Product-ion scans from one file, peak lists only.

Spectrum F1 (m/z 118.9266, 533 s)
Dominant [>70%]: 118.9260
Minor [10-30%]: 101.9240

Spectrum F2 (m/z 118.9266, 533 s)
Dominant [>70%]: 118.9259
Minor [10-30%]: 101.9241

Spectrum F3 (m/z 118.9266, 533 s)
Dominant [>70%]: 118.9259
Minor [10-30%]: 101.9240

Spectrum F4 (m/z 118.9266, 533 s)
Dominant [>70%]: 118.9259
Minor [10-30%]: 101.9239

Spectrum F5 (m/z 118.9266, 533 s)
Dominant [>70%]: 118.9259
Minor [10-30%]: 101.9239

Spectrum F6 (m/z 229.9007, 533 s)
Dominant [>70%]: 115.9208
Major [30-70%]: 144.9236
Trace [<10%]: 61.9879, 116.9287, 217.9009

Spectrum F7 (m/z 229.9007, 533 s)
Dominant [>70%]: 115.9207
Major [30-70%]: 144.9235
Trace [<10%]: 61.9879, 116.9285, 217.9009

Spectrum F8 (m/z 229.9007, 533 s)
Dominant [>70%]: 115.9207
Major [30-70%]: 144.9234
Trace [<10%]: 116.9285, 217.9008

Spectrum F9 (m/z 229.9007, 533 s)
Dominant [>70%]: 115.9206
Major [30-70%]: 144.9232
Trace [<10%]: 61.9879, 116.9284, 217.9006

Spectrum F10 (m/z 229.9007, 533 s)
Dominant [>70%]: 115.9207
Major [30-70%]: 144.9234
Trace [<10%]: 217.9010

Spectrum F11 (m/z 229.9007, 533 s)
Dominant [>70%]: 115.9207
Major [30-70%]: 144.9233
Trace [<10%]: 61.9880, 217.9006

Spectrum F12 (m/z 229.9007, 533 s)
Dominant [>70%]: 115.9208
Major [30-70%]: 144.9235
Trace [<10%]: 217.9010
